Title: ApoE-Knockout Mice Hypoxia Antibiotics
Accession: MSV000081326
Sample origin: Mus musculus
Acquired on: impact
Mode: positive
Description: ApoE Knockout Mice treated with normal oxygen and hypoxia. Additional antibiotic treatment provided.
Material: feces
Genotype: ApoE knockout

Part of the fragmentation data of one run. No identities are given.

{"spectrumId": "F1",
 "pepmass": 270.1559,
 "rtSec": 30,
 "peaks": [[252.146, 6], [235.124, 4], [211.105, 15], [194.102, 7], [193.099, 28], [183.113, 3], [165.104, 6], [165.067, 3], [153.060, 3], [153.039, 4], [152.053, 4], [138.047, 15], [137.047, 100], [136.066, 5], [119.035, 7], [114.056, 3], [110.071, 16], [110.033, 4], [98.060, 5], [83.062, 3]]}

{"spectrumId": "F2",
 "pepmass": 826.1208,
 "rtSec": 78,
 "peaks": [[623.032, 16], [622.027, 100], [621.853, 3], [539.998, 5], [206.097, 4], [205.098, 11], [189.076, 4], [188.071, 51], [146.060, 5], [120.989, 3]]}

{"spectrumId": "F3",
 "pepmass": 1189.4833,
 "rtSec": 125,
 "peaks": [[1112.549, 4], [1111.538, 9], [1032.590, 6], [1031.587, 12], [1029.571, 4], [1014.576, 6], [1013.576, 10], [1011.558, 4], [517.301, 3], [516.296, 15], [514.281, 11], [499.290, 16], [498.287, 68], [496.272, 7], [482.277, 4], [481.279, 16], [480.276, 67], [479.262, 5], [478.261, 18], [464.267, 6], [463.269, 27], [462.267, 100], [460.250, 8], [338.256, 3], [337.252, 11]]}

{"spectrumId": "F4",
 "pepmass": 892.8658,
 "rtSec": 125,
 "peaks": [[516.297, 5], [499.290, 8], [498.287, 23], [482.280, 5], [481.280, 11], [480.276, 40], [478.261, 6], [464.267, 9], [463.270, 28], [462.267, 100], [460.251, 4], [338.254, 5], [337.252, 20], [319.241, 4], [208.063, 4], [126.021, 3]]}

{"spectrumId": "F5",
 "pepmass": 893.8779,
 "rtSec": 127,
 "peaks": [[516.295, 5], [499.288, 7], [498.287, 27], [481.281, 13], [480.276, 41], [464.266, 9], [463.269, 34], [462.266, 100], [338.253, 6], [337.252, 18], [319.241, 5], [227.145, 3], [208.064, 4], [126.021, 4]]}

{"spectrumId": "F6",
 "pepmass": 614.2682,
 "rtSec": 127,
 "peaks": [[498.285, 6], [481.278, 5], [480.276, 18], [464.267, 9], [463.270, 32], [462.266, 100], [352.161, 3], [338.255, 12], [337.252, 39], [320.246, 3], [319.241, 14], [241.196, 4], [227.179, 4], [227.143, 8], [213.164, 3], [209.133, 5], [208.064, 9], [199.148, 4], [126.022, 9]]}

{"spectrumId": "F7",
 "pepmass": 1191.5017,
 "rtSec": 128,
 "peaks": [[1112.532, 4], [1111.546, 9], [1093.524, 3], [1033.580, 4], [1032.584, 7], [1031.584, 10], [1015.578, 3], [1014.581, 7], [1013.582, 15], [996.570, 3], [517.302, 5], [516.298, 15], [500.286, 6], [499.290, 21], [498.286, 57], [483.268, 4], [482.281, 8], [481.281, 17], [480.277, 88], [464.271, 15], [464.215, 3], [463.270, 36], [462.266, 100], [338.256, 5], [337.255, 18], [319.238, 5], [126.022, 7]]}

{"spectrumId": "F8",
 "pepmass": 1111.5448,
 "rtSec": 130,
 "peaks": [[1032.585, 4], [1031.592, 8], [517.298, 3], [516.297, 12], [500.288, 3], [499.289, 16], [498.287, 41], [482.277, 7], [481.280, 27], [480.276, 72], [464.270, 5], [463.269, 27], [462.267, 100], [337.251, 15], [204.086, 4], [188.113, 3], [187.108, 12], [126.021, 4]]}

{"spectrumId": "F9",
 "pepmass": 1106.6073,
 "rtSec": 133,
 "peaks": [[595.342, 10], [594.336, 29], [593.332, 100], [592.320, 21], [591.317, 48], [469.255, 4], [468.249, 4], [344.173, 6], [343.166, 10]]}

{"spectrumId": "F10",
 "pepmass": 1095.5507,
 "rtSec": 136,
 "peaks": [[1016.600, 3], [1015.589, 4], [997.581, 7], [517.302, 5], [516.298, 16], [499.289, 8], [498.286, 33], [482.279, 7], [481.280, 18], [480.277, 65], [465.286, 3], [464.278, 11], [463.270, 19], [462.266, 100], [338.254, 7], [337.252, 14], [319.240, 4]]}

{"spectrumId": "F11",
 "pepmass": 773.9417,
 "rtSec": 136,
 "peaks": [[516.295, 5], [499.288, 5], [498.287, 11], [482.274, 5], [481.277, 16], [480.275, 37], [464.268, 11], [463.268, 37], [462.266, 100], [352.152, 3], [338.253, 10], [337.251, 29], [320.242, 4], [319.241, 15], [227.181, 4], [227.145, 7], [213.161, 4], [209.133, 6], [208.063, 5], [126.023, 9]]}

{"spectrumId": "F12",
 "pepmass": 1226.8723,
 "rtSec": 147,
 "peaks": [[817.580, 5], [392.287, 4], [391.284, 15], [375.280, 3], [374.277, 22], [373.275, 100], [356.267, 16], [355.264, 74], [337.253, 5]]}

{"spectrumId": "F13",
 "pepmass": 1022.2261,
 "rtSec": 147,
 "peaks": [[392.287, 4], [391.283, 15], [375.279, 5], [374.276, 31], [373.273, 98], [357.269, 3], [356.266, 26], [355.263, 100], [337.253, 8], [159.117, 4]]}

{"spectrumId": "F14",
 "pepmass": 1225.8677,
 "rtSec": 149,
 "peaks": [[817.579, 4], [392.288, 4], [391.284, 17], [374.278, 29], [373.275, 100], [356.267, 13], [355.264, 66], [337.253, 5]]}

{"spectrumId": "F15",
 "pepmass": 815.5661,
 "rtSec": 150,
 "peaks": [[407.279, 4], [391.282, 4], [390.272, 7], [389.269, 31], [374.277, 13], [373.274, 64], [372.261, 8], [371.258, 32], [356.267, 19], [355.264, 100], [354.251, 17], [353.248, 80], [337.252, 10], [336.240, 5], [335.237, 18], [317.226, 3], [271.170, 11], [245.154, 8], [159.117, 4]]}

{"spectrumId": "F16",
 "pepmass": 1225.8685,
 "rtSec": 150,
 "peaks": [[816.563, 5], [815.557, 10], [814.551, 11], [813.547, 9], [409.285, 11], [408.282, 38], [407.279, 82], [392.280, 4], [391.277, 17], [390.272, 50], [389.269, 100], [375.277, 6], [374.276, 30], [373.273, 87], [372.262, 26], [371.258, 55], [356.265, 15], [355.262, 56], [354.250, 45], [353.248, 91], [337.250, 7], [336.240, 6], [335.236, 15], [272.174, 3], [271.169, 8], [245.154, 5]]}

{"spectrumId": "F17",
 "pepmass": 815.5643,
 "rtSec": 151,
 "peaks": [[407.279, 3], [392.287, 3], [391.284, 22], [389.269, 6], [374.277, 12], [373.274, 75], [371.258, 10], [356.266, 15], [355.264, 100], [353.248, 10], [337.253, 12], [159.117, 6]]}

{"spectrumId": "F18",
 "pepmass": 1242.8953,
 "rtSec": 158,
 "peaks": [[818.585, 11], [817.581, 23], [799.570, 4], [427.324, 7], [426.322, 30], [391.284, 9], [374.278, 24], [373.275, 100], [355.264, 10]]}

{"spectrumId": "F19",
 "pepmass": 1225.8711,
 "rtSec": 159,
 "peaks": [[819.587, 4], [818.586, 17], [817.582, 32], [800.573, 4], [799.571, 8], [391.285, 9], [375.281, 4], [374.278, 43], [373.276, 100], [356.268, 19], [355.265, 77]]}

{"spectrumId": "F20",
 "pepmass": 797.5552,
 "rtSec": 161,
 "peaks": [[390.275, 6], [389.267, 16], [374.276, 8], [373.274, 30], [372.261, 10], [371.257, 18], [357.275, 7], [356.266, 28], [355.264, 100], [354.251, 6], [353.245, 23], [343.264, 3], [337.255, 6], [335.234, 5], [319.241, 3], [247.167, 4], [245.151, 7], [227.143, 4], [181.123, 3], [180.102, 3], [161.135, 5], [157.100, 3]]}

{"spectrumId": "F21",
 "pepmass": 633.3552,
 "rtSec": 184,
 "peaks": [[633.353, 100], [470.328, 10], [457.313, 9], [411.252, 10], [323.164, 9], [318.299, 20], [274.112, 11], [199.134, 10], [184.076, 11], [183.121, 10], [183.067, 15], [173.134, 13], [164.042, 13], [161.133, 13], [159.117, 11], [157.099, 14], [147.080, 9], [146.105, 11], [145.100, 9], [144.103, 15], [143.083, 12], [131.087, 8], [130.087, 24], [122.027, 11], [105.072, 12], [95.089, 9], [93.070, 10], [85.027, 23]]}

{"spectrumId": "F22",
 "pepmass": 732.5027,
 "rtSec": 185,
 "peaks": [[319.303, 21], [318.300, 100], [301.294, 6], [300.289, 27], [283.283, 3], [282.278, 18], [184.073, 4]]}

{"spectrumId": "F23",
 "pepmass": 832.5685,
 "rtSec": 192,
 "peaks": [[516.309, 4], [457.234, 3], [441.278, 18], [440.275, 71], [437.254, 3], [423.268, 6], [422.267, 19], [419.353, 4], [402.345, 8], [401.340, 18], [383.328, 3], [380.222, 4], [379.223, 8], [358.282, 4], [357.277, 13], [301.267, 4], [300.262, 19], [299.258, 100], [268.264, 9], [216.063, 4], [198.050, 3]]}

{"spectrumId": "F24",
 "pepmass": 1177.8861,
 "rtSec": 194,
 "peaks": [[786.594, 4], [785.591, 9], [376.292, 4], [375.290, 15], [358.283, 23], [357.280, 100], [357.243, 3], [339.269, 5]]}

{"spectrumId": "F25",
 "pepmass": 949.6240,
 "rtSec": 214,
 "peaks": [[518.320, 5], [498.344, 4], [497.342, 27], [496.339, 100], [478.326, 4], [184.074, 35], [104.107, 16]]}

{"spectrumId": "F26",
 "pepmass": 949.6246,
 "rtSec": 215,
 "peaks": [[518.321, 4], [498.348, 3], [497.342, 27], [496.339, 100], [478.329, 7], [184.074, 43], [104.107, 24]]}

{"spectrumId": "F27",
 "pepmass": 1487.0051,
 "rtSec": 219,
 "peaks": [[993.675, 9], [992.674, 24], [991.670, 44], [599.439, 3], [498.344, 4], [497.343, 28], [496.340, 100], [478.329, 4], [184.074, 10], [104.107, 9]]}

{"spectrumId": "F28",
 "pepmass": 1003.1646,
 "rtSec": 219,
 "peaks": [[993.672, 4], [992.672, 10], [991.670, 14], [520.328, 6], [519.324, 24], [518.321, 77], [510.356, 5], [498.341, 6], [497.343, 29], [496.339, 100], [479.332, 3], [478.330, 9], [460.255, 10], [459.247, 33], [185.076, 3], [184.074, 47], [105.110, 4], [104.107, 49]]}

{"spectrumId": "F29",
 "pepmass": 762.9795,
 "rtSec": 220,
 "peaks": [[762.984, 3], [519.327, 4], [518.322, 11], [478.323, 3], [459.249, 14], [185.077, 12], [184.074, 100], [104.108, 22]]}

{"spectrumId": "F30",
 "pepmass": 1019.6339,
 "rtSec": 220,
 "peaks": [[1017.685, 10], [523.358, 10], [522.356, 35], [519.326, 4], [518.320, 7], [498.345, 4], [497.342, 16], [496.339, 51], [478.330, 5], [459.248, 4], [185.078, 9], [184.074, 100], [104.107, 13]]}

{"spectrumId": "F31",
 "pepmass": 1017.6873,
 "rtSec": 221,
 "peaks": [[1017.685, 15], [544.335, 5], [523.358, 10], [522.353, 38], [519.324, 4], [518.323, 8], [497.342, 15], [496.340, 52], [478.329, 4], [459.248, 6], [185.078, 8], [184.074, 100], [104.107, 15]]}

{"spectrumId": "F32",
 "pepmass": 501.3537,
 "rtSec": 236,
 "peaks": [[501.353, 100], [471.446, 9], [385.350, 12], [347.203, 10], [321.179, 9], [317.997, 9], [306.114, 9], [240.237, 9], [227.103, 9], [213.163, 9], [209.108, 14], [203.083, 9], [199.160, 12], [187.116, 11], [185.073, 9], [184.068, 9], [180.102, 14], [177.954, 9], [171.104, 9], [138.124, 10], [131.079, 10], [129.003, 10], [128.064, 9], [124.997, 10], [120.066, 17], [106.076, 12], [104.102, 18], [86.097, 17]]}

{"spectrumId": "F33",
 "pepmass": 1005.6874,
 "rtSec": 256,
 "peaks": [[526.376, 5], [525.374, 27], [524.371, 100], [506.361, 8], [184.073, 35], [104.107, 13]]}

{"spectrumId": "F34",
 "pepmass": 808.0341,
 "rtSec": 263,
 "peaks": [[805.546, 5], [805.012, 5], [750.489, 4], [625.517, 6], [603.568, 5], [548.361, 8], [547.353, 20], [546.353, 100], [543.847, 7], [543.339, 10], [538.389, 5], [524.369, 11], [514.801, 4], [506.352, 6], [489.287, 8], [488.282, 20], [488.218, 6], [487.280, 80], [385.350, 7], [342.305, 5], [341.290, 9], [285.281, 5], [184.074, 36], [164.992, 5], [146.981, 23], [105.112, 6], [104.107, 62], [86.095, 5]]}

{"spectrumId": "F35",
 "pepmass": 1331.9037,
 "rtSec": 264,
 "peaks": [[1199.102, 8], [1154.645, 8], [1071.624, 11], [1070.708, 21], [1069.719, 32], [1004.559, 9], [988.617, 9], [808.571, 10], [782.560, 9], [761.590, 8], [738.465, 9], [698.294, 8], [548.362, 12], [547.358, 68], [546.353, 100], [546.295, 20], [524.372, 48], [506.359, 13], [488.284, 8], [487.282, 46], [433.713, 8], [204.084, 14], [184.074, 29], [162.061, 8], [159.121, 8], [105.113, 8], [104.133, 10], [104.107, 59]]}

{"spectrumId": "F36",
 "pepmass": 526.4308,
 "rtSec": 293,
 "peaks": [[524.372, 7], [471.009, 4], [356.335, 5], [342.301, 4], [341.301, 8], [328.195, 5], [327.202, 19], [308.090, 5], [300.295, 5], [253.883, 7], [243.082, 5], [221.140, 8], [207.092, 4], [186.078, 4], [185.076, 11], [184.074, 100], [177.112, 17], [176.063, 4], [155.010, 5], [133.086, 12], [124.998, 8], [124.942, 5], [114.086, 5], [104.106, 25], [95.088, 5], [89.060, 5], [89.045, 4], [86.080, 5]]}

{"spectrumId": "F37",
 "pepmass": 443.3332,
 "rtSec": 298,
 "peaks": [[443.333, 100], [426.312, 7], [385.346, 8], [385.317, 5], [383.309, 9], [368.351, 10], [330.385, 7], [255.256, 7], [213.131, 7], [196.118, 6], [190.964, 7], [189.136, 8], [187.150, 5], [165.092, 7], [161.134, 8], [156.111, 9], [147.118, 12], [146.093, 11], [144.105, 7], [141.094, 11], [119.085, 8], [110.069, 7], [109.062, 8], [97.065, 10]]}

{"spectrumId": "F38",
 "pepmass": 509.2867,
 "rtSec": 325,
 "peaks": [[509.285, 100], [399.166, 4], [373.215, 8], [357.245, 4], [336.051, 4], [325.218, 4], [287.275, 5], [275.085, 4], [272.101, 4], [257.077, 4], [243.219, 4], [236.241, 5], [231.094, 4], [208.111, 4], [206.125, 5], [197.136, 4], [197.086, 5], [189.165, 4], [186.992, 4], [184.038, 4], [175.146, 4], [163.117, 4], [161.128, 4], [142.026, 6], [135.083, 4], [111.066, 4], [107.082, 4], [90.976, 4]]}

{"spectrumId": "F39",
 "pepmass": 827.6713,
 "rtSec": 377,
 "peaks": [[769.452, 5], [767.470, 4], [767.358, 6], [647.461, 4], [644.451, 5], [643.446, 6], [641.452, 3], [523.456, 5], [472.385, 5], [470.365, 35], [470.304, 4], [469.542, 4], [469.363, 100], [469.277, 6], [441.233, 3], [389.270, 4], [383.306, 5], [382.300, 11], [381.297, 47], [351.214, 4], [256.202, 5], [197.080, 4], [185.042, 4], [184.074, 28], [149.008, 4], [146.983, 4], [125.002, 10], [86.098, 3]]}

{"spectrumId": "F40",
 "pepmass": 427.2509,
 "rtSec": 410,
 "peaks": [[427.253, 9], [265.073, 7], [248.991, 7], [248.012, 6], [247.011, 24], [233.153, 6], [232.998, 16], [231.018, 7], [229.003, 14], [219.141, 5], [217.000, 9], [214.988, 5], [213.007, 8], [205.122, 17], [198.993, 10], [197.014, 13], [194.997, 10], [191.107, 16], [180.981, 6], [179.001, 9], [178.098, 5], [177.091, 11], [166.095, 7], [165.092, 100], [164.082, 14], [163.112, 9], [149.096, 6], [109.101, 5]]}

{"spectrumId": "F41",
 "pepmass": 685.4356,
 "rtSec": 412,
 "peaks": [[685.435, 100], [682.512, 2], [667.626, 3], [665.456, 5], [621.453, 2], [609.392, 4], [554.342, 4], [553.340, 2], [552.331, 5], [545.457, 3], [524.466, 2], [497.270, 5], [496.310, 2], [496.264, 2], [495.265, 3], [441.210, 2], [438.284, 2], [328.303, 2], [306.226, 2], [300.288, 7], [283.280, 2], [282.280, 3], [264.269, 2], [235.178, 2], [184.075, 11], [164.013, 4], [157.126, 2], [123.117, 2]]}

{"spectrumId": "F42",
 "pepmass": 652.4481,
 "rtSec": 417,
 "peaks": [[636.399, 4], [437.306, 10], [436.301, 37], [435.300, 100], [435.208, 4], [435.143, 3], [265.282, 4], [264.271, 6], [219.157, 35], [218.211, 4], [218.155, 85], [190.125, 3], [178.121, 8], [103.044, 4]]}

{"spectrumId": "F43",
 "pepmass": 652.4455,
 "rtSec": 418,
 "peaks": [[649.469, 6], [634.609, 4], [604.579, 4], [510.464, 10], [497.320, 7], [437.314, 8], [436.301, 20], [435.298, 71], [435.191, 5], [392.246, 6], [376.239, 6], [308.125, 7], [298.215, 5], [284.304, 6], [282.279, 4], [269.241, 6], [268.229, 6], [264.255, 12], [258.184, 10], [225.205, 5], [220.167, 8], [219.156, 19], [219.129, 6], [218.154, 100], [190.120, 5], [185.099, 6], [176.100, 5], [151.150, 6]]}

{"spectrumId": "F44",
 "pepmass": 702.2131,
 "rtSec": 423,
 "peaks": [[431.082, 11], [430.087, 11], [429.087, 28], [373.078, 17], [371.101, 22], [361.023, 17], [360.026, 19], [359.027, 71], [357.066, 27], [356.070, 27], [355.069, 100], [342.018, 10], [341.016, 21], [303.022, 19], [301.065, 12], [300.062, 23], [299.061, 69], [297.083, 12], [285.008, 34], [281.052, 15], [268.977, 9], [267.000, 9], [239.097, 9], [226.044, 11], [225.044, 26], [223.064, 67], [184.073, 19], [167.056, 20]]}

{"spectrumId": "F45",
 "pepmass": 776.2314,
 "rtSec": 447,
 "peaks": [[430.091, 12], [429.092, 11], [374.082, 10], [373.081, 25], [372.102, 16], [371.100, 35], [361.027, 14], [360.030, 11], [359.029, 59], [357.069, 29], [356.072, 39], [355.071, 100], [341.019, 16], [303.020, 18], [301.057, 10], [300.064, 25], [299.061, 68], [298.085, 13], [297.081, 10], [286.009, 9], [285.010, 31], [281.054, 13], [267.000, 11], [225.042, 23], [224.062, 11], [223.064, 55], [184.073, 17], [167.055, 20]]}

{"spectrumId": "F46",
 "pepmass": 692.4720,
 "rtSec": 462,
 "peaks": [[688.850, 6], [668.777, 6], [623.540, 6], [554.377, 7], [476.336, 6], [475.331, 23], [459.322, 11], [419.243, 6], [367.190, 6], [308.266, 4], [275.150, 6], [259.183, 11], [259.159, 7], [258.186, 100], [185.061, 6], [184.072, 5], [109.100, 7]]}

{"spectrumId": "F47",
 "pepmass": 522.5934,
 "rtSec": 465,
 "peaks": [[522.598, 100], [487.308, 8], [298.355, 9], [270.314, 13], [270.282, 8], [266.282, 7], [265.071, 8], [264.255, 6], [251.253, 7], [177.013, 10]]}

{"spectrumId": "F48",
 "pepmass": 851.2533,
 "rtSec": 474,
 "peaks": [[447.118, 11], [446.120, 12], [430.086, 13], [429.089, 39], [415.040, 11], [375.076, 11], [373.083, 25], [372.100, 11], [371.102, 39], [361.026, 21], [360.024, 29], [359.029, 88], [357.067, 31], [356.072, 36], [355.069, 100], [341.018, 20], [304.020, 13], [301.058, 16], [300.064, 26], [299.060, 47], [297.078, 16], [285.009, 22], [281.050, 23], [225.045, 36], [224.063, 21], [223.065, 24], [167.055, 29], [146.982, 14]]}

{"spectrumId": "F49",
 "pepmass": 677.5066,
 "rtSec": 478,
 "peaks": [[677.507, 29], [664.450, 7], [663.451, 32], [663.358, 7], [659.501, 7], [608.390, 18], [607.541, 8], [607.386, 33], [591.477, 9], [552.332, 14], [551.326, 64], [496.255, 14], [495.265, 64], [440.209, 7], [439.206, 23], [389.260, 7], [383.115, 10], [368.412, 7], [293.168, 7], [215.142, 8], [185.078, 10], [184.073, 100], [165.102, 7], [157.119, 7], [142.943, 8], [125.000, 7], [109.104, 7], [97.099, 7]]}
